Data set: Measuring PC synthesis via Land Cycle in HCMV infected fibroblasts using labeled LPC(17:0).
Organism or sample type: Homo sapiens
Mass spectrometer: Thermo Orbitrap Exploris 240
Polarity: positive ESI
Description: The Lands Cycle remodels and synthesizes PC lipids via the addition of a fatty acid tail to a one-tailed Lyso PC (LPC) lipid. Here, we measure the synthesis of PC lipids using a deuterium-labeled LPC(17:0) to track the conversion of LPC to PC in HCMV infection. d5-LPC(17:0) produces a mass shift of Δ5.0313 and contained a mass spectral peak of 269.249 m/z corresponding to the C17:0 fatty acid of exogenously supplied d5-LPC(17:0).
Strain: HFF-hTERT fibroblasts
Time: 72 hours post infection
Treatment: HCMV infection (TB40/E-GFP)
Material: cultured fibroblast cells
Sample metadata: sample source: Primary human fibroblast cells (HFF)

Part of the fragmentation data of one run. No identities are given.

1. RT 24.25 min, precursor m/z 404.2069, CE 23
228.9666 -> I=214
203.0834 -> I=145
202.0780 -> I=1000
80.9171 -> I=148
65.9814 -> I=147

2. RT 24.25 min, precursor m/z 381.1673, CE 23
381.1676 -> I=1000
325.3963 -> I=57
237.1270 -> I=67
202.0779 -> I=250
179.9775 -> I=61
137.9815 -> I=60
112.0058 -> I=70
96.9297 -> I=62
88.9783 -> I=63
66.0022 -> I=58

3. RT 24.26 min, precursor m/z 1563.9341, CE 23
532.0122 -> I=249
446.9034 -> I=243
427.5913 -> I=208
399.3808 -> I=223
370.4057 -> I=218
307.1284 -> I=221
265.0642 -> I=223
226.2904 -> I=278
202.0779 -> I=1000

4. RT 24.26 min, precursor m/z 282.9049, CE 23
203.0819 -> I=150
202.0779 -> I=1000
78.9073 -> I=148
50.9797 -> I=167

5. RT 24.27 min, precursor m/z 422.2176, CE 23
415.0385 -> I=156
228.9683 -> I=188
208.7570 -> I=152
202.0779 -> I=1000
199.9394 -> I=150
93.1274 -> I=137

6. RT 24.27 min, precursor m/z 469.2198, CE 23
469.2196 -> I=631
404.2450 -> I=197
363.1992 -> I=195
286.6967 -> I=196
203.0819 -> I=183
202.0779 -> I=1000

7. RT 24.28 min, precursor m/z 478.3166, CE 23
442.7841 -> I=188
340.6831 -> I=167
228.9624 -> I=225
215.8070 -> I=193
203.0814 -> I=178
202.0779 -> I=1000
133.1010 -> I=161
123.0997 -> I=159
113.0646 -> I=201
51.0050 -> I=170

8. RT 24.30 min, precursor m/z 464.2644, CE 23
330.7552 -> I=969
312.2026 -> I=960
293.8089 -> I=979
122.8857 -> I=931
70.8918 -> I=1000

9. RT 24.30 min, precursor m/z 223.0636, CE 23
223.0636 -> I=1000
161.1569 -> I=239
102.9886 -> I=188
88.1201 -> I=229
80.0497 -> I=209

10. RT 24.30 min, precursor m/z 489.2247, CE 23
489.2245 -> I=1000
419.6615 -> I=64
363.4265 -> I=65
317.7147 -> I=66
228.9631 -> I=84
202.8681 -> I=59
97.0634 -> I=58
78.0249 -> I=66
61.0804 -> I=61

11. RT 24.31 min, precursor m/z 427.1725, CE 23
427.1712 -> I=1000
386.1613 -> I=182
159.8662 -> I=161
129.0126 -> I=206
121.0998 -> I=159

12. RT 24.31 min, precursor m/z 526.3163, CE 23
386.6307 -> I=371
231.3325 -> I=310
228.9740 -> I=759
228.9587 -> I=1000
127.4534 -> I=320
95.4366 -> I=328
87.3477 -> I=310
78.7250 -> I=337
56.2007 -> I=330

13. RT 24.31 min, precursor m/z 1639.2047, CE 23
1487.0396 -> I=934
1228.6003 -> I=1000
827.4037 -> I=859
632.4371 -> I=879
625.0568 -> I=804
504.0020 -> I=756
438.5671 -> I=776
372.6639 -> I=719

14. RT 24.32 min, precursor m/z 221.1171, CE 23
221.1172 -> I=1000
175.0756 -> I=51
90.9766 -> I=224

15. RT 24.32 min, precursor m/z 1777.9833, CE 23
1362.1305 -> I=885
1018.7378 -> I=868
953.8090 -> I=839
866.4079 -> I=824
416.4858 -> I=1000
309.4153 -> I=844
255.2229 -> I=840
220.7666 -> I=832
194.0681 -> I=837
159.1369 -> I=887

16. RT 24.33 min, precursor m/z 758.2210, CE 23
503.1068 -> I=609
429.0887 -> I=640
415.0363 -> I=543
359.0286 -> I=417
355.0695 -> I=424
299.0616 -> I=1000
281.0505 -> I=360
239.0950 -> I=179
225.0430 -> I=126
221.0843 -> I=231

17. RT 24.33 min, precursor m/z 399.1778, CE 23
399.1777 -> I=1000
221.0024 -> I=20
219.6271 -> I=18
121.1787 -> I=22
120.3758 -> I=17
84.4328 -> I=18
76.1438 -> I=19
75.7539 -> I=17
71.0703 -> I=19
55.6528 -> I=17

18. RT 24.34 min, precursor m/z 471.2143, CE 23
471.2151 -> I=1000
295.1167 -> I=131
258.2058 -> I=140
228.9734 -> I=455
228.9580 -> I=345
211.8351 -> I=137
77.9280 -> I=156
74.0028 -> I=122
65.9111 -> I=135
65.0077 -> I=146

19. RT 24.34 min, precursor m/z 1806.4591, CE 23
1489.4644 -> I=682
1238.6301 -> I=677
942.6574 -> I=689
856.4233 -> I=670
653.6774 -> I=653
431.0400 -> I=704
292.5863 -> I=673
253.6950 -> I=629
202.0893 -> I=1000
161.0823 -> I=651

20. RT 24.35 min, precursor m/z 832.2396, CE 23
503.1069 -> I=90
429.0894 -> I=119
415.0372 -> I=143
355.0694 -> I=1000
299.0618 -> I=288
281.0509 -> I=135
239.0947 -> I=113
228.9676 -> I=91
221.0841 -> I=158
107.9672 -> I=91

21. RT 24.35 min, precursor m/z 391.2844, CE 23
188.9294 -> I=1000
136.1159 -> I=985
80.0764 -> I=884
69.0983 -> I=854

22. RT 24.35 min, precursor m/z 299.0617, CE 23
228.9658 -> I=1000
225.1281 -> I=466
213.1613 -> I=180
72.0648 -> I=199
50.9977 -> I=183

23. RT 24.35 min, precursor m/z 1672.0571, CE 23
985.8066 -> I=566
780.5908 -> I=565
482.2942 -> I=624
306.5082 -> I=556
228.9646 -> I=778
202.0892 -> I=1000
160.6946 -> I=596

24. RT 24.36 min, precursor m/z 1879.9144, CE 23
1781.3098 -> I=810
1419.2441 -> I=742
718.6307 -> I=701
703.1811 -> I=659
442.9064 -> I=661
413.9322 -> I=828
343.4972 -> I=678
228.9693 -> I=1000
168.6563 -> I=672
158.9988 -> I=886

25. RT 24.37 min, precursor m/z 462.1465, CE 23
451.3060 -> I=911
336.0136 -> I=894
269.2199 -> I=1000
258.2776 -> I=929
182.2076 -> I=927
168.0625 -> I=877
145.8867 -> I=924
129.9730 -> I=883
79.0362 -> I=771

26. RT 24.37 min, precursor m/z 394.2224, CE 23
228.9649 -> I=921
202.0659 -> I=1000
158.1359 -> I=446
145.1206 -> I=474
88.9781 -> I=538
72.0064 -> I=407

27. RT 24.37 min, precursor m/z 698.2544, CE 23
509.8269 -> I=523
415.9088 -> I=574
238.2638 -> I=561
228.9662 -> I=594
221.2685 -> I=503
202.0893 -> I=1000
127.1311 -> I=486
74.0326 -> I=480

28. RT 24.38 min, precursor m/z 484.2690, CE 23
484.2758 -> I=1000
341.5888 -> I=555
293.4305 -> I=510
292.1528 -> I=465
144.5809 -> I=444
96.7032 -> I=535
81.5086 -> I=389
72.5390 -> I=405

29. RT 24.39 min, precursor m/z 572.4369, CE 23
405.3384 -> I=161
389.3803 -> I=137
299.2910 -> I=183
266.2294 -> I=167
259.8399 -> I=139
228.9658 -> I=1000
223.9099 -> I=179
220.1163 -> I=143
195.8593 -> I=133
166.2045 -> I=144

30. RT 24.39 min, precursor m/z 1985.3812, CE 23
1761.6631 -> I=612
525.3110 -> I=552
469.8954 -> I=576
331.5289 -> I=552
325.4231 -> I=590
272.1334 -> I=593
202.0893 -> I=1000
184.5458 -> I=521

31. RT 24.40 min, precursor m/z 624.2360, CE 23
543.3120 -> I=510
517.3684 -> I=627
382.7867 -> I=505
251.1856 -> I=458
228.9630 -> I=735
202.0894 -> I=1000
88.9781 -> I=642
77.9248 -> I=543

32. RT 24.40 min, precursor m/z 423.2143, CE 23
423.2138 -> I=1000
276.7736 -> I=56
202.0894 -> I=99
189.1089 -> I=57
136.0642 -> I=61
130.1661 -> I=49
75.0612 -> I=48
57.9825 -> I=52

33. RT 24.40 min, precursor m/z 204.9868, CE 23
205.1589 -> I=235
205.1229 -> I=160
205.0232 -> I=1000
204.9868 -> I=946

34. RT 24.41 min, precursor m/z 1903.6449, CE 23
1612.9136 -> I=638
1522.2174 -> I=618
1151.3988 -> I=561
737.2518 -> I=527
675.7115 -> I=561
469.4239 -> I=532
307.9932 -> I=508
301.7957 -> I=507
205.3418 -> I=631
202.0892 -> I=1000

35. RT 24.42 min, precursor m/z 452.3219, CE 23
424.1354 -> I=1000
287.1024 -> I=893
156.0562 -> I=802
69.9951 -> I=891

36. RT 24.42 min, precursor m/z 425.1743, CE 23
425.1742 -> I=1000
348.2710 -> I=226
337.8917 -> I=217
311.8062 -> I=226
228.9617 -> I=957
136.0054 -> I=199
101.0094 -> I=254
86.1213 -> I=243

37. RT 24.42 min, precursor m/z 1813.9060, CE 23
1412.1443 -> I=903
1139.6752 -> I=859
550.7756 -> I=804
452.0038 -> I=892
442.2300 -> I=815
349.3104 -> I=1000
339.7720 -> I=815
246.5106 -> I=858
208.3331 -> I=909
189.3548 -> I=858

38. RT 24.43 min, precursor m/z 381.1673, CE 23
381.1671 -> I=1000
373.1624 -> I=64
271.2455 -> I=54
251.3138 -> I=59
228.9663 -> I=57
202.0659 -> I=110
194.7862 -> I=59
148.0938 -> I=55
100.9628 -> I=54
88.9779 -> I=75

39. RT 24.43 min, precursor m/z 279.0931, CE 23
279.0929 -> I=1000
228.9664 -> I=88
202.0893 -> I=112
115.8507 -> I=58
94.8859 -> I=52
74.8925 -> I=57

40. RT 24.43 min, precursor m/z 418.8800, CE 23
257.2440 -> I=465
230.1692 -> I=447
206.0070 -> I=431
202.0893 -> I=1000
190.8892 -> I=430
79.8691 -> I=461
56.9010 -> I=450

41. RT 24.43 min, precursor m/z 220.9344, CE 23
200.2245 -> I=237
90.9768 -> I=1000
83.1030 -> I=246

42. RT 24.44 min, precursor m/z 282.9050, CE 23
230.0069 -> I=894
228.9630 -> I=995
223.8153 -> I=864
134.0021 -> I=824
109.8489 -> I=1000
98.0602 -> I=765
72.9397 -> I=683

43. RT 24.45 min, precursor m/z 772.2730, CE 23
286.3901 -> I=207
258.7699 -> I=189
228.9660 -> I=1000
202.0890 -> I=338
139.6607 -> I=179
134.5101 -> I=171
119.6441 -> I=186
94.6344 -> I=175
90.5491 -> I=166

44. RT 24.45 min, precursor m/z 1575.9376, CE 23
1333.6411 -> I=485
1289.6416 -> I=436
1184.2731 -> I=450
424.8921 -> I=414
277.9352 -> I=498
241.4674 -> I=490
206.1822 -> I=478
202.0892 -> I=1000
188.2042 -> I=423
174.8302 -> I=448

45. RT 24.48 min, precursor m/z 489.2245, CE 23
489.2251 -> I=1000
170.7626 -> I=51
116.5805 -> I=47
93.4323 -> I=51
88.9783 -> I=77
86.3860 -> I=54
84.8628 -> I=47
79.9865 -> I=53
63.4148 -> I=48

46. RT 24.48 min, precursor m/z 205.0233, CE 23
205.0229 -> I=1000
147.0373 -> I=134
97.0664 -> I=118
88.9782 -> I=201

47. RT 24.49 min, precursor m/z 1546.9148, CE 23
476.2454 -> I=750
362.4268 -> I=753
325.0108 -> I=1000
256.8050 -> I=845
198.6704 -> I=763
191.7796 -> I=887
152.8423 -> I=762

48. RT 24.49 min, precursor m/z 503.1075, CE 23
415.0374 -> I=845
299.0617 -> I=1000
281.0518 -> I=446
256.1400 -> I=326
228.9624 -> I=576
202.0895 -> I=590
136.1041 -> I=283
83.0262 -> I=298
76.0648 -> I=272

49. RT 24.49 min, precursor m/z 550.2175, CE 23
357.9550 -> I=862
302.8283 -> I=847
281.3401 -> I=948
219.0542 -> I=858
202.8739 -> I=1000
149.1819 -> I=897
65.9145 -> I=918

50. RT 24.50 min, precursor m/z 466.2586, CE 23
314.8788 -> I=383
309.3342 -> I=491
228.9682 -> I=1000

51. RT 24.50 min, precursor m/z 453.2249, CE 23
453.2245 -> I=1000
428.9706 -> I=265
228.9736 -> I=853
228.9581 -> I=621
202.0895 -> I=512
195.0637 -> I=238
167.9729 -> I=270
124.1378 -> I=287
120.0586 -> I=252
74.9691 -> I=294

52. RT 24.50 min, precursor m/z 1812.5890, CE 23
1676.1058 -> I=238
455.5692 -> I=201
409.7945 -> I=206
285.6399 -> I=189
247.7389 -> I=181
202.0772 -> I=1000
150.0434 -> I=224

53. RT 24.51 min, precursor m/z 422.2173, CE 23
307.7762 -> I=198
228.9732 -> I=604
228.9579 -> I=458
202.0776 -> I=1000
177.1498 -> I=180
151.0727 -> I=188
88.8866 -> I=182
71.0501 -> I=198

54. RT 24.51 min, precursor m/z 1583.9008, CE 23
1401.0964 -> I=217
943.8582 -> I=236
608.5567 -> I=237
272.4678 -> I=197
239.8768 -> I=210
228.9623 -> I=291
225.4034 -> I=200
211.7840 -> I=219
203.0813 -> I=248
202.0780 -> I=1000

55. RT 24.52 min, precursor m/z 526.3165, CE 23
484.1925 -> I=148
443.8385 -> I=145
227.9703 -> I=169
203.0815 -> I=188
202.0776 -> I=1000
160.9778 -> I=149
137.1155 -> I=161
136.8963 -> I=143
75.9538 -> I=156

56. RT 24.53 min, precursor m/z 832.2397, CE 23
429.0886 -> I=257
415.0368 -> I=142
359.0289 -> I=111
355.0697 -> I=1000
299.0618 -> I=200
281.0520 -> I=126
239.0951 -> I=215
202.0780 -> I=553
154.0995 -> I=94
107.9667 -> I=117

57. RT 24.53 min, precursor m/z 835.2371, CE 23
625.3348 -> I=204
624.4246 -> I=181
502.5847 -> I=179
355.0700 -> I=191
282.7097 -> I=190
243.1594 -> I=166
202.0779 -> I=1000
90.9670 -> I=190

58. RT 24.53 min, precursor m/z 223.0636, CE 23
223.0631 -> I=1000
202.0773 -> I=550
164.0265 -> I=181
112.9827 -> I=136
88.1254 -> I=181

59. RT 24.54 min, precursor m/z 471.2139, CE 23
471.2148 -> I=1000
301.7183 -> I=193
203.0853 -> I=174
202.0777 -> I=968

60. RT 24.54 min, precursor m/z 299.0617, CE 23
299.0621 -> I=518
225.1274 -> I=433
202.0777 -> I=1000
106.9913 -> I=192

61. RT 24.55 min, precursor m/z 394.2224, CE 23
377.1426 -> I=450
303.2845 -> I=469
274.7476 -> I=481
264.3301 -> I=468
228.9652 -> I=875
202.0893 -> I=1000
151.1571 -> I=490
149.9260 -> I=508
58.0895 -> I=453
53.9893 -> I=460

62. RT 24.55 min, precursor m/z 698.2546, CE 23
623.7349 -> I=450
325.3578 -> I=429
255.7794 -> I=408
228.9651 -> I=535
202.0659 -> I=1000
79.0627 -> I=390
78.9106 -> I=437

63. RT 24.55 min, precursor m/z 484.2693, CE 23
484.2746 -> I=973
372.0858 -> I=265
228.9725 -> I=1000
228.9575 -> I=546
202.0893 -> I=539
191.2464 -> I=296
104.1132 -> I=249
78.9766 -> I=253
58.0277 -> I=293

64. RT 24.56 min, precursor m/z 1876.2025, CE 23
937.2481 -> I=414
723.3530 -> I=375
708.9675 -> I=391
447.4640 -> I=416
390.1607 -> I=391
228.9738 -> I=1000
228.9584 -> I=804
202.0892 -> I=799
184.6826 -> I=365
159.8863 -> I=381

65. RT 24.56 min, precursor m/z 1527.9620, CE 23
749.8119 -> I=549
587.6622 -> I=557
320.5057 -> I=555
291.5427 -> I=516
211.3436 -> I=506
202.0893 -> I=1000
190.4900 -> I=531

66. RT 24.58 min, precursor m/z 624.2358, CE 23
564.9921 -> I=698
519.5823 -> I=686
295.3083 -> I=1000
228.9725 -> I=740
104.9035 -> I=676
96.9460 -> I=694

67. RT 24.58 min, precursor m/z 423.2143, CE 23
423.2139 -> I=1000
323.8263 -> I=53
318.1951 -> I=60
258.0216 -> I=53
113.9047 -> I=56
96.9013 -> I=53

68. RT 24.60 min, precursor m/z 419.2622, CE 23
339.6780 -> I=814
154.5118 -> I=773
119.5782 -> I=729
95.6975 -> I=880
88.9782 -> I=1000
87.5117 -> I=687
64.1987 -> I=765

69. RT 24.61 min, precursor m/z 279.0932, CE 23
279.0930 -> I=1000
166.1866 -> I=49
66.0152 -> I=55
63.8923 -> I=61
56.8961 -> I=50

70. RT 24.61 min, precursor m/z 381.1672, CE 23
381.1671 -> I=1000
324.8438 -> I=51
228.9628 -> I=79
158.0670 -> I=51
120.0648 -> I=47

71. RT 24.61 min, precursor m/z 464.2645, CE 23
299.6898 -> I=180
228.9657 -> I=1000
199.9815 -> I=167
96.9912 -> I=150
56.9558 -> I=151

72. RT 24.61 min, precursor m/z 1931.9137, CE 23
1530.1766 -> I=889
1346.5958 -> I=825
523.9265 -> I=1000
326.2920 -> I=838
234.0791 -> I=724
181.6716 -> I=797

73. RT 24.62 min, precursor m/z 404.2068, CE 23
383.6969 -> I=842
354.9418 -> I=1000
142.8421 -> I=645
82.9460 -> I=766
74.9739 -> I=783

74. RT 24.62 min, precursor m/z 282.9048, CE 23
274.7502 -> I=579
202.0893 -> I=1000
181.2109 -> I=632
118.8616 -> I=556
113.1103 -> I=617
101.1403 -> I=670

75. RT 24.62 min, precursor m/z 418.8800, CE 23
354.7023 -> I=830
325.6761 -> I=855
312.1255 -> I=772
267.3070 -> I=756
228.9639 -> I=909
192.1264 -> I=875
187.9716 -> I=782
163.2119 -> I=1000
88.9783 -> I=723
58.0415 -> I=842

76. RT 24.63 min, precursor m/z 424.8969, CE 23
280.2618 -> I=783
277.9366 -> I=1000
182.8988 -> I=863
94.0090 -> I=976

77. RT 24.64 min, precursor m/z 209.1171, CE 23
209.1172 -> I=1000
135.0804 -> I=721

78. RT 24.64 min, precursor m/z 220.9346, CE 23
202.0895 -> I=378
195.1186 -> I=250
125.1675 -> I=216
90.9767 -> I=1000

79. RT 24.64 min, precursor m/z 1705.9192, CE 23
1508.7986 -> I=1000
1003.6168 -> I=790
858.4124 -> I=845
795.5876 -> I=797
545.3454 -> I=790
437.7445 -> I=701
365.0095 -> I=797

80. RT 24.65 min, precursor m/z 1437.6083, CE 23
1255.7854 -> I=293
484.0187 -> I=295
228.9726 -> I=1000
228.9573 -> I=525
202.0893 -> I=475

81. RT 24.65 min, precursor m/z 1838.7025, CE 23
1532.7458 -> I=917
883.9663 -> I=1000
364.2556 -> I=866
357.9834 -> I=911
357.2023 -> I=846
318.1815 -> I=725
306.9389 -> I=949
273.2531 -> I=792
247.3984 -> I=816
201.4565 -> I=875

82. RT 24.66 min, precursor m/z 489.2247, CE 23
489.2249 -> I=1000
444.7496 -> I=48
391.2775 -> I=52
143.0276 -> I=51
134.1025 -> I=51
126.8661 -> I=52
102.0871 -> I=51
88.9782 -> I=74
68.9986 -> I=53

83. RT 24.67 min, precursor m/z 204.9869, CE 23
204.9869 -> I=1000
147.0864 -> I=118
88.9782 -> I=328
79.8960 -> I=115

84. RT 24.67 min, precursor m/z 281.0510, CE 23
281.0513 -> I=1000
228.9724 -> I=241
202.0894 -> I=515
150.9375 -> I=234
95.8701 -> I=289
56.0310 -> I=257

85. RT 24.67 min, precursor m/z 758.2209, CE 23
503.1066 -> I=458
429.0887 -> I=650
415.0360 -> I=396
359.0288 -> I=300
355.0694 -> I=397
299.0615 -> I=1000
281.0511 -> I=257
239.0953 -> I=174
221.0851 -> I=175
167.0559 -> I=94

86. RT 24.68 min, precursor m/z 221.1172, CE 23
221.1172 -> I=1000
193.1226 -> I=38
188.9422 -> I=40
167.9351 -> I=43
101.0001 -> I=40
90.9768 -> I=174
82.9472 -> I=39

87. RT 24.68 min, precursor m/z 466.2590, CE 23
382.2384 -> I=154
313.8690 -> I=180
237.0871 -> I=185
228.9659 -> I=1000
88.9783 -> I=171
54.9281 -> I=197
51.0599 -> I=161

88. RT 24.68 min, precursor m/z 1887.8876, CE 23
685.7489 -> I=228
673.9893 -> I=252
557.4225 -> I=251
317.4810 -> I=222
281.3265 -> I=214
228.9607 -> I=1000
202.0892 -> I=480

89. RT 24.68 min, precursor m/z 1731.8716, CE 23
1131.3838 -> I=479
620.5107 -> I=398
460.9373 -> I=429
202.0659 -> I=1000
165.3078 -> I=383
160.5615 -> I=422

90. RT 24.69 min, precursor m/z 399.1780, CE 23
399.1776 -> I=1000
358.8146 -> I=21
318.3654 -> I=23
291.1966 -> I=21
220.0639 -> I=21
168.9316 -> I=20
152.9010 -> I=21
83.8646 -> I=23
59.9733 -> I=25

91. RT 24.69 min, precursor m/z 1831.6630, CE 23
1063.2520 -> I=803
819.6733 -> I=958
492.4548 -> I=848
403.1783 -> I=736
389.0432 -> I=752
239.2752 -> I=655
228.9694 -> I=1000
174.9466 -> I=719
159.1561 -> I=710

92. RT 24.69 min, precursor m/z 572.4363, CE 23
424.9368 -> I=1000
411.8701 -> I=782
368.1579 -> I=822
137.9192 -> I=975
127.0593 -> I=880
125.1676 -> I=751

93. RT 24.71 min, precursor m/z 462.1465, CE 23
142.1893 -> I=1000
112.1010 -> I=898
104.8783 -> I=833
101.8821 -> I=847

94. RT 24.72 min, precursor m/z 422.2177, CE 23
419.2497 -> I=444
364.3349 -> I=502
332.0376 -> I=461
228.9735 -> I=1000
228.9593 -> I=750
207.8802 -> I=412
202.0893 -> I=835
118.8341 -> I=453
88.9782 -> I=448
62.0133 -> I=457

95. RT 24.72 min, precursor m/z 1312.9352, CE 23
538.3160 -> I=662
485.1515 -> I=727
333.9529 -> I=694
332.1675 -> I=574
321.8225 -> I=600
238.7958 -> I=677
207.2125 -> I=589
202.0893 -> I=1000
189.0492 -> I=672

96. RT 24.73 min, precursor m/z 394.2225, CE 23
386.3958 -> I=763
353.7642 -> I=707
351.9474 -> I=702
228.9713 -> I=1000
201.0335 -> I=760
128.1223 -> I=740
116.9583 -> I=692
63.0237 -> I=736

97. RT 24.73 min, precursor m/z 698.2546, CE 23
686.6969 -> I=583
635.8650 -> I=622
544.8645 -> I=637
369.1227 -> I=875
252.2590 -> I=599
228.9658 -> I=739
221.0850 -> I=974
202.0894 -> I=1000
106.8829 -> I=499
103.9638 -> I=585

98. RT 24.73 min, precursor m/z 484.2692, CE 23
202.0893 -> I=1000
168.9696 -> I=455
129.9505 -> I=397

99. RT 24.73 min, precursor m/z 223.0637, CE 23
223.0634 -> I=1000
203.7994 -> I=155
202.0893 -> I=342
191.1648 -> I=134
178.1993 -> I=177
51.0520 -> I=143

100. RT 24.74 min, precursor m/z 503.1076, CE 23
415.0367 -> I=927
299.0624 -> I=1000
281.0512 -> I=771
257.9385 -> I=356
206.9836 -> I=337
182.1481 -> I=422
142.1422 -> I=427
138.9705 -> I=346
134.0956 -> I=315

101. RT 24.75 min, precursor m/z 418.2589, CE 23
332.6373 -> I=658
228.9674 -> I=1000
196.5578 -> I=665
148.1921 -> I=618
121.7243 -> I=648
115.4145 -> I=660
97.5666 -> I=709
83.8631 -> I=682
52.7097 -> I=551

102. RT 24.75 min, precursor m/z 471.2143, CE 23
471.2137 -> I=1000
228.9664 -> I=833
159.1088 -> I=139
77.9833 -> I=164

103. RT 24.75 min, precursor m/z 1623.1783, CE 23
1173.8634 -> I=1000
1147.6317 -> I=858
1023.2258 -> I=827
830.9125 -> I=792
627.3893 -> I=834
276.2716 -> I=750
246.3869 -> I=933
201.6403 -> I=705

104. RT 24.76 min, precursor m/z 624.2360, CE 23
554.7665 -> I=556
549.1506 -> I=565
541.8192 -> I=611
526.4489 -> I=629
365.0098 -> I=590
306.0380 -> I=562
202.0893 -> I=1000
134.9374 -> I=559
123.1481 -> I=592
75.9643 -> I=626

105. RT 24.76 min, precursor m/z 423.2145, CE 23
423.2138 -> I=1000
366.8155 -> I=56
322.2264 -> I=51
127.9140 -> I=65
85.9594 -> I=51
62.8937 -> I=54

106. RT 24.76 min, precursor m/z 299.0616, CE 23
253.1623 -> I=256
228.9735 -> I=1000
228.9579 -> I=674
213.1206 -> I=305
202.0895 -> I=539
127.8257 -> I=268
53.0158 -> I=299

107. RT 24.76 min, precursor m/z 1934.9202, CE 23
1795.1990 -> I=225
301.6254 -> I=213
209.5458 -> I=209
202.0777 -> I=1000
189.2048 -> I=193
162.8675 -> I=190
153.0890 -> I=195

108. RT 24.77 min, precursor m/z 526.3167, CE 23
385.6150 -> I=148
249.8357 -> I=157
220.4977 -> I=141
202.0780 -> I=1000
199.2858 -> I=142
152.2934 -> I=150
134.6043 -> I=152
134.0552 -> I=139
67.5528 -> I=149
57.2504 -> I=162

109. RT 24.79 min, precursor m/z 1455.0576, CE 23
702.5764 -> I=205
689.2858 -> I=262
478.2101 -> I=214
474.1559 -> I=214
452.3962 -> I=205
440.3121 -> I=257
388.7444 -> I=215
214.2381 -> I=227
202.0775 -> I=1000

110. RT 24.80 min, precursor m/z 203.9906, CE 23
203.9908 -> I=1000
202.0774 -> I=770
191.2448 -> I=105
164.0139 -> I=109
146.8582 -> I=148
87.0596 -> I=105
74.9094 -> I=103
51.9756 -> I=110

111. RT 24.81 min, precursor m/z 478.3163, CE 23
394.6869 -> I=813
211.5409 -> I=1000
188.5089 -> I=914
167.8154 -> I=761
141.5277 -> I=802
138.7218 -> I=692
132.7343 -> I=848
90.3246 -> I=808
53.0467 -> I=820

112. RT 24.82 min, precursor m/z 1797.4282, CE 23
964.7973 -> I=958
716.3258 -> I=1000
702.6454 -> I=778
698.4251 -> I=726
588.1588 -> I=691
512.8935 -> I=771
497.9274 -> I=784
428.7668 -> I=707
238.3705 -> I=804
228.9578 -> I=757

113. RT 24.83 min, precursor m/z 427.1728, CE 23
427.1721 -> I=1000
202.0892 -> I=267
153.1060 -> I=183
142.9599 -> I=152
98.0713 -> I=185
88.9780 -> I=189
77.9340 -> I=168
52.0544 -> I=146

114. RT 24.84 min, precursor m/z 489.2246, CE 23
489.2255 -> I=1000
411.1324 -> I=64
301.3487 -> I=52
228.9654 -> I=81
187.1405 -> I=56
163.0659 -> I=53
108.0467 -> I=52
98.8968 -> I=49

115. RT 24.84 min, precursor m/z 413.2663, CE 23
413.2674 -> I=1000
385.6526 -> I=397
364.2769 -> I=415
334.0783 -> I=507

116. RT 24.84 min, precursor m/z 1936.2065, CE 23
748.6871 -> I=256
516.8347 -> I=243
356.5744 -> I=274
349.3068 -> I=265
228.9700 -> I=1000
228.9547 -> I=471
219.5433 -> I=313
202.0892 -> I=472
175.8438 -> I=239

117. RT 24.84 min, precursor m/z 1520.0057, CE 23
894.7351 -> I=594
781.4041 -> I=579
724.5691 -> I=708
553.4734 -> I=579
545.4311 -> I=714
464.3990 -> I=613
304.0240 -> I=664
264.8628 -> I=616
216.2829 -> I=601
202.0893 -> I=1000

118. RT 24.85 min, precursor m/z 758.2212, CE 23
503.1067 -> I=541
429.0882 -> I=478
415.0361 -> I=478
359.0275 -> I=351
355.0700 -> I=378
299.0615 -> I=1000
281.0508 -> I=422
239.0951 -> I=200
225.0432 -> I=119
221.0851 -> I=157
